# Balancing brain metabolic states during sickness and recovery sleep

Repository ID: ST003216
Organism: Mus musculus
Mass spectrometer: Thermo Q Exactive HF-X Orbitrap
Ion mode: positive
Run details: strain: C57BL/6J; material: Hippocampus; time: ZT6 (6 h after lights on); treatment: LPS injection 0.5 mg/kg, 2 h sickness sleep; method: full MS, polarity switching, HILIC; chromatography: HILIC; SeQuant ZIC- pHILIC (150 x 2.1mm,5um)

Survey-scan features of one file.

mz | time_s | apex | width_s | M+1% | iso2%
212.0893 | 199 | 4.5e5 | 26 | - | -
372.1857 | 200 | 3.1e5 | 9 | - | -
138.0661 | 200 | 3.0e5 | 12 | - | -
179.0927 | 200 | 2.7e5 | 4 | - | -
212.1193 | 201 | 3.1e5 | 15 | - | -
85.0760 | 203 | 2.6e6 | 3 | - | -
113.0345 | 203 | 1.7e6 | 9 | - | -
103.0865 | 203 | 6.7e5 | 7 | - | -
84.0807 | 203 | 4.3e5 | 6 | - | -
99.0440 | 203 | 3.7e5 | 13 | - | -
212.1008 | 204 | 5.1e5 | 36 | - | -
118.0861 | 205 | 5.7e6 | 12 | - | -
194.0845 | 205 | 4.6e6 | 8 | - | -
150.1124 | 205 | 5.1e5 | 31 | - | -
171.0763 | 207 | 1.1e6 | 30 | - | -
172.2058 | 207 | 9.1e5 | 15 | 11 | -
212.0701 | 208 | 3.1e5 | 11 | - | -
212.0895 | 209 | 4.2e5 | 35 | - | -
85.0759 | 211 | 4.8e5 | 4 | - | -
212.1193 | 212 | 3.1e5 | 8 | - | -
123.0664 | 213 | 3.6e5 | 8 | - | -
179.0926 | 213 | 3.5e5 | 4 | - | -
144.0655 | 217 | 7.3e5 | 21 | - | -
432.1792 | 217 | 2.9e5 | 21 | - | -
239.1388 | 218 | 4.5e6 | 18 | - | -
162.0760 | 218 | 1.4e6 | 20 | - | -
120.0655 | 218 | 2.8e5 | 25 | - | -
245.1493 | 219 | 8.0e5 | 18 | 13 | -
190.0497 | 219 | 6.7e5 | 128 | - | -
282.0732 | 219 | 3.7e5 | 70 | - | -
112.0505 | 219 | 3.0e5 | 19 | - | -
180.0324 | 220 | 8.8e5 | 10 | - | -
212.1191 | 222 | 3.2e5 | 8 | - | -
85.0760 | 225 | 1.3e6 | 5 | - | -
212.0712 | 225 | 2.7e5 | 10 | - | -
132.0655 | 227 | 9.3e5 | 12 | - | -
114.0549 | 227 | 7.8e5 | 24 | - | -
239.1388 | 228 | 4.0e6 | 5 | - | -
212.0895 | 228 | 3.9e5 | 31 | - | -
158.0811 | 229 | 3.7e5 | 30 | - | -
85.0759 | 231 | 1.3e6 | 6 | - | -
103.0865 | 231 | 5.4e5 | 5 | - | -
212.1008 | 234 | 4.3e5 | 48 | - | -
73.0647 | 235 | 4.3e5 | 198 | - | -
141.0657 | 236 | 4.2e6 | 9 | - | -
241.0580 | 236 | 3.2e5 | 12 | - | -
419.1305 | 236 | 3.2e5 | 12 | - | -
339.3445 | 237 | 2.9e5 | 111 | - | -
269.1012 | 238 | 4.4e6 | 7 | - | -
139.0501 | 238 | 3.2e6 | 13 | 6 | -
67.2755 | 238 | 3.2e5 | 7 | - | -
136.0648 | 239 | 2.9e5 | 8 | - | -
268.1105 | 240 | 2.5e6 | 15 | - | -
212.0985 | 240 | 7.8e5 | 7 | - | -
136.0754 | 240 | 3.5e5 | 6 | - | -
194.0845 | 241 | 4.9e6 | 42 | - | -
135.1015 | 241 | 3.7e6 | 12 | - | -
268.1168 | 241 | 7.0e5 | 18 | - | -
95.0603 | 241 | 5.4e5 | 20 | - | -
391.2835 | 241 | 3.8e5 | 231 | - | -
212.0697 | 241 | 3.1e5 | 15 | - | -
293.1037 | 241 | 3.0e5 | 15 | - | -
105.0334 | 241 | 2.7e5 | 76 | - | -
332.3306 | 243 | 9.0e5 | 41 | - | -
136.0486 | 243 | 5.6e5 | 18 | - | -
461.1806 | 243 | 4.8e5 | 19 | - | -
218.1102 | 243 | 3.4e5 | 327 | - | -
251.0464 | 243 | 3.1e5 | 91 | - | -
142.0692 | 243 | 2.9e5 | 16 | - | -
167.1066 | 243 | 2.8e5 | 117 | - | -
294.1001 | 244 | 1.0e6 | 17 | 13 | -
119.0352 | 244 | 9.5e5 | 9 | - | -
272.0961 | 244 | 5.2e5 | 12 | 33 | -
67.0253 | 245 | 3.4e6 | 12 | - | -
329.0045 | 245 | 6.1e5 | 346 | - | -
67.2755 | 245 | 4.8e5 | 16 | - | -
269.3844 | 245 | 4.7e5 | 8 | - | -
214.0990 | 245 | 4.0e5 | 97 | - | -
111.0804 | 245 | 3.5e5 | 105 | - | -
371.0810 | 245 | 3.2e5 | 23 | - | -
543.1860 | 245 | 3.1e5 | 11 | - | -
290.0857 | 245 | 2.7e5 | 15 | - | -
479.1913 | 246 | 5.7e6 | 17 | 18 | 5
67.0247 | 246 | 4.3e6 | 10 | - | -
137.0588 | 246 | 1.5e6 | 17 | - | -
268.0904 | 246 | 7.8e5 | 13 | - | -
266.8322 | 246 | 4.4e5 | 8 | - | -
212.1196 | 246 | 3.2e5 | 41 | - | -
268.1405 | 247 | 2.3e6 | 10 | 11 | -
152.1280 | 247 | 2.1e6 | 124 | - | -
268.0702 | 247 | 1.4e6 | 16 | - | -
390.0877 | 247 | 1.2e6 | 23 | - | -
372.0773 | 247 | 1.0e6 | 23 | - | -
119.0352 | 247 | 8.4e5 | 8 | - | -
647.4578 | 247 | 4.6e5 | 115 | - | -
180.1593 | 247 | 4.5e5 | 183 | - | -
268.0850 | 247 | 3.9e5 | 16 | - | -
389.0915 | 247 | 2.9e5 | 24 | - | -
663.4526 | 248 | 4.2e5 | 117 | - | -
271.1109 | 248 | 3.7e5 | 17 | - | -
268.1303 | 248 | 3.5e5 | 19 | - | -
213.0946 | 248 | 3.5e5 | 91 | - | -
85.0760 | 249 | 4.2e6 | 5 | - | -
110.0713 | 249 | 1.1e6 | 5 | - | -
99.0553 | 249 | 1.1e6 | 5 | - | -
172.2058 | 249 | 7.8e5 | 15 | - | -
76.0392 | 249 | 7.7e5 | 6 | - | -
101.0345 | 249 | 5.6e5 | 5 | - | -
136.0661 | 249 | 3.2e5 | 15 | - | -
168.1229 | 249 | 2.9e5 | 156 | - | -
118.0861 | 250 | 3.7e6 | 27 | - | -
212.0891 | 252 | 4.1e5 | 46 | - | -
212.0902 | 253 | 3.7e5 | 12 | - | -
112.0869 | 254 | 1.2e6 | 5 | - | -
98.0712 | 254 | 1.1e6 | 5 | - | -
110.0712 | 254 | 7.7e5 | 5 | - | -
85.0760 | 254 | 6.1e5 | 5 | - | -
122.0712 | 254 | 5.8e5 | 5 | - | -
97.0760 | 254 | 4.6e5 | 9 | - | -
109.0759 | 254 | 2.8e5 | 5 | - | -
137.0810 | 255 | 2.8e6 | 9 | - | -
194.0844 | 256 | 4.7e6 | 14 | - | -
171.1127 | 256 | 3.9e6 | 26 | - | -
135.1015 | 256 | 3.7e6 | 34 | - | -
101.0596 | 257 | 1.5e6 | 10 | - | -
258.1696 | 257 | 9.2e5 | 10 | - | -
212.1210 | 257 | 2.7e5 | 24 | - | -
118.0497 | 258 | 7.5e5 | 15 | - | -
325.1534 | 258 | 2.8e5 | 15 | - | -
155.1065 | 260 | 3.7e5 | 91 | - | -
276.1799 | 260 | 3.1e5 | 18 | - | -
317.0990 | 261 | 3.8e6 | 15 | 10 | -
115.0630 | 261 | 9.3e5 | 14 | - | -
119.0701 | 262 | 3.2e6 | 6 | - | -
83.0490 | 262 | 1.6e6 | 6 | - | -
140.0816 | 262 | 6.2e5 | 5 | - | -
114.0560 | 262 | 5.6e5 | 18 | - | -
227.1247 | 262 | 3.3e5 | 11 | - | -
71.0490 | 263 | 1.4e6 | 6 | - | -
114.0756 | 263 | 6.7e5 | 5 | - | -
115.0696 | 264 | 3.2e6 | 7 | - | -
114.0685 | 264 | 5.6e5 | 11 | - | -
199.0364 | 264 | 5.2e5 | 16 | - | -
206.1022 | 264 | 3.5e5 | 37 | - | -
412.1626 | 265 | 6.9e5 | 19 | - | -
79.0211 | 265 | 6.1e5 | 355 | - | -
126.1024 | 265 | 2.7e5 | 7 | - | -
114.0694 | 265 | 2.7e5 | 12 | - | -
85.0759 | 266 | 1.6e6 | 9 | - | -
210.1143 | 266 | 4.6e5 | 9 | - | -
137.0933 | 266 | 3.3e5 | 8 | - | -
340.1768 | 266 | 3.1e5 | 11 | - | -
254.1402 | 269 | 3.1e6 | 11 | - | -
237.1137 | 269 | 2.1e6 | 12 | 10 | -
253.1438 | 269 | 7.1e5 | 11 | - | -
236.1173 | 269 | 5.0e5 | 11 | - | -
259.0957 | 269 | 3.8e5 | 10 | - | -
219.1032 | 269 | 2.9e5 | 11 | - | -
201.0927 | 269 | 2.8e5 | 12 | - | -
137.0675 | 271 | 1.0e6 | 11 | - | -
281.1467 | 272 | 3.7e5 | 10 | - | -
186.0931 | 272 | 2.8e5 | 20 | - | -
241.2034 | 273 | 5.1e6 | 26 | 26 | -
384.2029 | 273 | 3.0e6 | 24 | - | -
154.0913 | 273 | 3.0e5 | 7 | - | -
161.0920 | 273 | 2.7e5 | 11 | - | -
303.1217 | 274 | 3.3e6 | 15 | 11 | -
137.0936 | 274 | 1.4e6 | 8 | - | -
528.2620 | 274 | 4.1e5 | 24 | - | -
445.1642 | 274 | 3.3e5 | 20 | - | -
119.0726 | 274 | 3.0e5 | 17 | - | -
137.0839 | 275 | 1.8e6 | 11 | - | -
302.1253 | 275 | 9.1e5 | 12 | - | -
154.1110 | 275 | 5.0e5 | 21 | - | -
154.1227 | 275 | 4.4e5 | 9 | - | -
154.1102 | 275 | 4.4e5 | 10 | - | -
447.1809 | 275 | 3.9e5 | 15 | - | -
119.0807 | 275 | 3.1e5 | 9 | - | -
101.0679 | 275 | 2.9e5 | 9 | - | -
160.0968 | 276 | 4.1e6 | 12 | - | -
159.0627 | 276 | 3.5e6 | 15 | 6 | -
85.0760 | 276 | 3.1e6 | 3 | - | -
423.1822 | 276 | 1.6e6 | 44 | 14 | 10
80.0494 | 276 | 1.6e6 | 23 | 7 | -
110.0712 | 276 | 1.5e6 | 4 | - | -
112.0869 | 276 | 1.2e6 | 4 | - | -
82.0651 | 276 | 1.1e6 | 19 | - | -
122.0713 | 276 | 1.0e6 | 4 | - | -
97.0760 | 276 | 8.7e5 | 6 | - | -
103.0866 | 276 | 7.6e5 | 9 | - | -
115.0865 | 276 | 3.5e5 | 15 | - | -
109.0761 | 276 | 3.4e5 | 7 | - | -
136.0871 | 276 | 3.0e5 | 6 | - | -
126.0661 | 276 | 2.9e5 | 11 | - | -
125.0709 | 278 | 3.8e6 | 11 | - | -
155.1106 | 278 | 3.0e6 | 18 | 14 | -
89.0597 | 278 | 1.3e6 | 18 | - | -
319.0957 | 278 | 6.5e5 | 13 | - | -
111.0804 | 278 | 2.8e5 | 25 | - | -
84.0525 | 279 | 9.2e5 | 18 | - | -
158.1175 | 279 | 8.7e5 | 21 | - | -
105.0739 | 279 | 4.2e5 | 39 | - | -
298.1664 | 280 | 6.1e6 | 18 | 10 | -
171.1127 | 280 | 5.5e6 | 35 | - | -
280.1435 | 280 | 5.3e6 | 19 | - | -
263.1293 | 280 | 2.7e6 | 19 | - | -
228.2320 | 280 | 1.7e6 | 23 | 14 | -
425.1988 | 280 | 1.5e6 | 18 | 15 | -
86.0600 | 280 | 1.3e6 | 108 | - | -
112.0756 | 280 | 9.3e5 | 18 | - | -
383.2065 | 280 | 7.4e5 | 21 | - | -
245.1188 | 280 | 7.3e5 | 19 | - | -
262.1330 | 280 | 5.8e5 | 19 | - | -
187.1076 | 280 | 4.4e5 | 16 | - | -
154.1036 | 280 | 4.3e5 | 17 | - | -
442.2255 | 280 | 3.5e5 | 20 | - | -
161.1001 | 280 | 3.1e5 | 20 | - | -
119.0674 | 280 | 3.0e5 | 12 | - | -
154.1118 | 280 | 2.9e5 | 6 | - | -
166.0723 | 281 | 1.7e6 | 13 | - | -
297.1700 | 281 | 1.3e6 | 18 | - | -
154.1044 | 281 | 4.1e5 | 13 | - | -
154.0921 | 281 | 3.9e5 | 11 | - | -
125.0709 | 282 | 3.9e6 | 8 | - | -
255.1435 | 282 | 1.6e6 | 19 | 14 | -
215.1084 | 282 | 3.9e5 | 20 | - | -
101.0619 | 282 | 2.8e5 | 11 | - | -
119.0596 | 282 | 2.8e5 | 18 | - | -
135.1015 | 283 | 3.8e6 | 4 | - | -
101.0708 | 283 | 7.7e5 | 7 | - | -
424.2026 | 283 | 6.9e5 | 18 | - | -
266.1231 | 283 | 5.3e5 | 15 | - | -
385.2061 | 283 | 4.9e5 | 21 | - | -
137.0857 | 283 | 3.9e5 | 15 | - | -
446.2184 | 283 | 3.0e5 | 19 | - | -
137.0932 | 284 | 9.6e5 | 8 | - | -
402.1398 | 284 | 2.7e5 | 28 | - | -
130.0498 | 285 | 4.1e6 | 20 | - | -
304.2994 | 285 | 1.0e6 | 30 | - | -
194.0845 | 287 | 3.4e6 | 16 | - | -
176.1134 | 287 | 2.7e6 | 9 | - | -
137.0840 | 287 | 1.2e6 | 8 | - | -
258.0808 | 287 | 1.0e6 | 32 | - | -
137.0686 | 287 | 6.1e5 | 6 | - | -
110.0712 | 287 | 5.3e5 | 9 | - | -
212.1009 | 287 | 3.8e5 | 44 | - | -
257.0844 | 287 | 3.1e5 | 17 | - | -
135.1015 | 288 | 3.3e6 | 30 | - | -
160.0968 | 288 | 2.3e6 | 7 | - | -
182.1604 | 288 | 1.1e6 | 16 | - | -
267.0583 | 288 | 6.4e5 | 12 | - | -
456.2457 | 288 | 3.0e5 | 17 | - | -
218.1385 | 289 | 4.2e6 | 26 | 11 | -
191.1025 | 289 | 3.6e5 | 17 | - | -
245.0765 | 290 | 2.0e6 | 12 | - | -
122.0711 | 290 | 3.6e5 | 5 | - | -
190.0821 | 291 | 3.6e5 | 11 | - | -
208.1078 | 291 | 2.8e5 | 152 | - | -
137.0458 | 292 | 5.9e6 | 5 | - | -
166.0862 | 292 | 4.0e6 | 11 | - | -
176.1134 | 292 | 3.3e6 | 6 | - | -
102.0661 | 292 | 3.1e6 | 6 | - | -
130.0862 | 292 | 1.7e6 | 8 | 6 | -
229.1544 | 294 | 5.5e5 | 34 | - | -
330.0592 | 296 | 1.5e6 | 38 | 11 | -
121.0825 | 296 | 5.6e5 | 16 | - | -
121.0608 | 297 | 6.6e5 | 19 | - | -
122.0689 | 298 | 1.4e6 | 18 | - | -
120.0807 | 299 | 5.1e6 | 8 | 13 | 2
102.0661 | 300 | 6.1e6 | 12 | - | -
118.0861 | 300 | 2.3e6 | 8 | - | -
167.0894 | 300 | 1.2e6 | 6 | - | -
121.0691 | 301 | 7.8e5 | 7 | - | -
121.0672 | 301 | 2.9e5 | 5 | - | -
122.0752 | 302 | 2.2e6 | 17 | - | -
370.3673 | 302 | 3.5e5 | 33 | 34 | -
240.1088 | 304 | 2.0e6 | 19 | - | -
121.0746 | 304 | 7.7e5 | 9 | - | -
121.0742 | 304 | 7.6e5 | 12 | - | -
273.0838 | 304 | 6.9e5 | 14 | - | -
226.0819 | 305 | 3.4e5 | 19 | - | -
98.0712 | 306 | 1.5e6 | 5 | - | -
85.0759 | 306 | 1.3e6 | 6 | - | -
99.0552 | 306 | 9.8e5 | 5 | - | -
101.0709 | 306 | 9.4e5 | 23 | - | -
110.0712 | 306 | 4.6e5 | 5 | - | -
167.0895 | 307 | 5.2e6 | 7 | - | -
175.1100 | 307 | 3.3e6 | 7 | - | -
159.0276 | 307 | 8.0e5 | 14 | - | -
137.0331 | 307 | 4.5e5 | 20 | - | -
175.0016 | 308 | 4.2e5 | 11 | - | -
103.0541 | 309 | 2.4e6 | 8 | - | -
130.0498 | 309 | 2.1e6 | 14 | - | -
138.0427 | 309 | 7.4e5 | 20 | - | -
176.1086 | 309 | 4.7e5 | 7 | - | -
137.0583 | 309 | 4.6e5 | 20 | - | -
166.0816 | 309 | 4.6e5 | 5 | - | -
302.1243 | 310 | 3.8e6 | 15 | 16 | -
312.1514 | 310 | 3.4e6 | 16 | 6 | -
111.0810 | 310 | 2.4e6 | 7 | - | -
197.0779 | 310 | 5.8e5 | 15 | - | -
149.0596 | 311 | 8.1e5 | 24 | 14 | -
176.1170 | 311 | 6.3e5 | 18 | - | -
166.1025 | 311 | 4.5e5 | 8 | - | -
175.1101 | 313 | 6.1e6 | 11 | - | -
85.0760 | 313 | 1.7e6 | 5 | - | -
98.0712 | 313 | 1.6e6 | 5 | - | -
112.0868 | 313 | 1.3e6 | 5 | - | -
118.0650 | 313 | 8.7e5 | 17 | - | -
110.0712 | 313 | 8.6e5 | 5 | - | -
97.0760 | 313 | 8.0e5 | 9 | - | -
122.0711 | 313 | 6.7e5 | 6 | - | -
103.0865 | 313 | 4.8e5 | 7 | - | -
84.0555 | 313 | 4.8e5 | 5 | - | -
140.0817 | 313 | 4.6e5 | 5 | - | -
139.0977 | 313 | 4.1e5 | 17 | - | -
109.0760 | 313 | 3.2e5 | 9 | - | -
103.0541 | 314 | 3.0e6 | 6 | 9 | -
128.1013 | 314 | 2.3e6 | 16 | - | -
107.0491 | 314 | 6.5e5 | 17 | - | -
647.4578 | 314 | 3.4e5 | 51 | - | -
175.1101 | 315 | 5.8e6 | 12 | - | -
135.1015 | 315 | 3.0e6 | 9 | - | -
140.0792 | 315 | 6.7e5 | 16 | - | -
137.0489 | 315 | 4.9e5 | 15 | - | -
124.0856 | 315 | 4.9e5 | 12 | - | -
158.0898 | 315 | 4.1e5 | 17 | - | -
241.0791 | 315 | 3.3e5 | 35 | - | -
394.2031 | 315 | 2.9e5 | 17 | - | -
111.0810 | 316 | 3.0e6 | 10 | - | -
131.0491 | 316 | 6.2e5 | 17 | - | -
166.0903 | 316 | 5.6e5 | 9 | - | -
144.0807 | 316 | 3.5e5 | 21 | - | -
176.0941 | 317 | 5.2e5 | 18 | - | -
126.0773 | 317 | 4.8e5 | 14 | - | -
152.1075 | 317 | 4.0e5 | 16 | - | -
176.1192 | 317 | 2.8e5 | 12 | - | -
194.0844 | 318 | 4.7e6 | 9 | - | -
239.1387 | 318 | 3.6e6 | 10 | - | -
189.0868 | 318 | 3.0e6 | 7 | - | -
204.1229 | 318 | 2.7e6 | 6 | - | -
103.0542 | 318 | 2.3e6 | 10 | - | -
714.4676 | 318 | 3.9e5 | 87 | 42 | -
198.0871 | 318 | 3.4e5 | 31 | - | -
124.0967 | 319 | 2.3e6 | 36 | - | -
119.0703 | 319 | 3.3e5 | 27 | - | -
274.0916 | 320 | 3.4e5 | 24 | - | -
516.4251 | 322 | 1.5e6 | 136 | - | -
144.1018 | 322 | 9.4e5 | 22 | - | -
212.0891 | 322 | 5.2e5 | 16 | - | -
212.1191 | 322 | 3.9e5 | 17 | - | -
254.1231 | 322 | 3.6e5 | 27 | - | -
301.1389 | 322 | 3.2e5 | 15 | - | -
298.1142 | 322 | 3.1e5 | 16 | - | -
106.0498 | 322 | 3.1e5 | 20 | - | -
125.0709 | 323 | 4.9e6 | 40 | - | -
488.3938 | 323 | 9.8e5 | 105 | 30 | -
213.0946 | 324 | 3.3e5 | 16 | - | -
237.0966 | 325 | 8.2e5 | 26 | - | -
184.0603 | 325 | 6.6e5 | 22 | - | -
169.0842 | 325 | 3.8e5 | 15 | - | -
76.0756 | 325 | 3.4e5 | 17 | - | -
212.0712 | 325 | 3.3e5 | 26 | - | -
322.1603 | 326 | 3.6e5 | 25 | - | -
122.0811 | 327 | 1.4e6 | 17 | - | -
212.1023 | 327 | 5.5e5 | 6 | - | -
219.0862 | 328 | 1.4e6 | 25 | 9 | -
327.2524 | 328 | 8.6e5 | 115 | - | -
212.0695 | 328 | 4.3e5 | 19 | - | -
130.0498 | 330 | 5.5e6 | 44 | - | -
135.1015 | 331 | 3.2e6 | 45 | - | -
171.1127 | 332 | 5.7e6 | 35 | - | -
190.0902 | 332 | 6.1e5 | 28 | - | -
212.0893 | 333 | 5.6e5 | 23 | - | -
98.0712 | 334 | 5.7e6 | 5 | - | -
101.0709 | 334 | 2.8e6 | 5 | - | -
114.0661 | 334 | 2.8e6 | 105 | - | -
140.0818 | 334 | 2.6e6 | 5 | - | -
112.0869 | 334 | 2.5e6 | 5 | - | -
73.0759 | 334 | 2.4e6 | 6 | - | -
113.0709 | 334 | 1.9e6 | 5 | - | -
84.0556 | 334 | 1.7e6 | 5 | - | -
166.0973 | 334 | 1.5e6 | 77 | 9 | -
97.0760 | 334 | 1.3e6 | 7 | - | -
110.0712 | 334 | 1.2e6 | 5 | - | -
102.0661 | 334 | 1.1e6 | 5 | - | -
122.0712 | 334 | 1.0e6 | 5 | - | -
151.0971 | 334 | 9.3e5 | 5 | - | -
152.0818 | 334 | 9.1e5 | 9 | - | -
99.0552 | 334 | 9.0e5 | 5 | - | -
126.0661 | 334 | 8.8e5 | 5 | - | -
87.0553 | 334 | 8.5e5 | 5 | - | -
138.0661 | 334 | 7.9e5 | 6 | - | -
167.0926 | 334 | 7.2e5 | 7 | - | -
125.0821 | 334 | 6.6e5 | 5 | - | -
103.0865 | 334 | 5.9e5 | 8 | - | -
129.0657 | 334 | 5.9e5 | 20 | - | -
89.0709 | 334 | 5.7e5 | 5 | - | -
127.0865 | 334 | 5.0e5 | 5 | - | -
95.0603 | 334 | 5.0e5 | 11 | - | -
